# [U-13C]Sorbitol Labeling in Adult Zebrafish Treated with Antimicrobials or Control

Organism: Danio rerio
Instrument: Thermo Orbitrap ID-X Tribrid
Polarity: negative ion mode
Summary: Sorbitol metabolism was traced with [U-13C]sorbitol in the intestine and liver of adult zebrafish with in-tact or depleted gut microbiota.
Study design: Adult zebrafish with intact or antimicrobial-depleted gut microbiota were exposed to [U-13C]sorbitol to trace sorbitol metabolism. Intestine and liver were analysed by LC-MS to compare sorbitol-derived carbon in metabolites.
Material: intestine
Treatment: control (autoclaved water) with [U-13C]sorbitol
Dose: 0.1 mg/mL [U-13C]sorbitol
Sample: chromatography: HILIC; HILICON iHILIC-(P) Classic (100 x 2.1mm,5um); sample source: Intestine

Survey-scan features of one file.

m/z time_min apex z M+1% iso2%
150.024 8.46 8.6e3 - - -
749.082 8.46 6.6e3 1 24 -
118.052 8.46 5.6e3 - - -
80.965 8.46 5.5e3 - - -
250.021 8.47 1.7e4 - - -
135.030 8.47 4.1e3 - - -
117.020 8.47 1.0e4 - - -
106.981 8.47 9.0e3 - - -
125.013 8.47 7.6e3 - - -
173.423 8.47 7.0e3 - - -
132.038 8.47 4.0e3 - - -
249.029 8.49 2.5e4 - - -
206.010 8.49 1.3e4 - - -
81.954 8.50 6.3e3 - - -
131.035 8.51 9.4e4 - - -
406.103 8.51 1.4e4 1 18 -
401.131 8.51 6.3e3 - - -
282.091 8.51 6.3e3 - - -
106.981 8.51 6.2e3 - - -
245.046 8.52 6.7e3 - - -
281.089 8.53 1.1e5 1 5 -
89.025 8.53 3.2e4 - - -
245.043 8.53 9.5e3 - - -
182.990 8.56 1.0e4 - - -
174.958 8.59 5.6e3 - - -
73.030 8.59 4.3e3 - - -
255.235 8.60 7.5e3 - - -
157.125 8.61 3.9e3 - - -
102.057 8.62 4.2e3 - - -
116.935 8.64 4.6e3 - - -
122.976 8.65 7.8e3 - - -
119.976 8.66 1.7e4 - - -
102.056 8.66 9.1e3 - - -
236.077 8.66 5.8e3 - - -
156.992 8.66 5.2e3 - - -
89.025 8.67 1.1e5 - - -
120.039 8.67 1.1e4 - - -
124.991 8.67 5.7e3 - - -
134.895 8.68 3.7e3 - - -
119.037 8.69 1.2e4 - - -
127.015 8.69 5.5e3 - - -
89.025 8.70 1.3e5 - - -
130.087 8.70 3.2e4 - - -
88.040 8.70 2.5e4 - - -
101.025 8.70 5.6e3 - - -
99.009 8.70 5.2e3 - - -
119.037 8.71 1.2e4 - - -
141.020 8.71 9.5e3 - - -
132.868 8.71 9.4e3 - - -
191.067 8.72 4.9e3 - - -
248.975 8.73 4.2e3 - - -
365.136 8.75 6.3e3 1 21 -
155.065 8.75 4.3e3 - - -
195.051 8.76 9.7e4 1 4 -
145.052 8.76 4.3e3 - - -
112.052 8.77 6.4e3 - - -
116.935 8.77 4.3e3 - - -
154.063 8.78 1.5e5 1 1 -
208.985 8.78 5.8e3 - - -
142.022 8.78 4.8e3 - - -
128.035 8.79 6.3e4 1 2 -
74.025 8.80 1.1e5 - - -
292.058 8.80 5.6e3 - - -
116.072 8.81 2.9e4 - - -
146.059 8.81 1.4e4 - - -
128.036 8.82 6.1e4 1 2 -
125.900 8.82 3.9e4 - - -
227.065 8.82 9.5e3 - - -
347.103 8.83 1.2e4 1 14 -
227.067 8.83 5.3e3 - - -
208.057 8.83 5.2e3 - - -
291.131 8.84 1.2e4 1 14 -
313.113 8.84 1.1e4 1 11 -
230.039 8.84 3.7e3 - - -
401.131 8.85 4.3e4 - - -
165.040 8.85 1.9e4 1 6 -
487.178 8.85 1.2e4 1 20 -
83.025 8.85 4.8e3 - - -
147.031 8.85 4.1e3 - - -
145.066 8.86 3.3e4 - - -
145.072 8.86 4.4e3 - - -
157.124 8.87 4.5e3 - - -
87.045 8.88 4.7e4 - - -
402.134 8.88 5.8e3 1 23 -
109.041 8.88 5.6e3 - - -
134.866 8.88 5.5e3 - - -
118.993 8.88 5.2e3 - - -
239.116 8.90 1.3e5 1 5 -
161.045 8.90 2.0e4 - - -
87.009 8.90 8.0e3 - - -
96.970 8.90 3.8e3 - - -
156.028 8.91 4.5e3 - - -
146.966 8.92 1.1e4 - - -
146.046 8.93 5.0e4 1 4 -
377.086 8.94 5.0e3 1 22 -
404.105 8.95 1.4e4 1 13 -
243.011 8.95 3.8e3 - - -
74.025 8.96 1.2e5 - - -
125.900 8.96 7.1e4 - - -
320.092 8.96 8.2e3 - - -
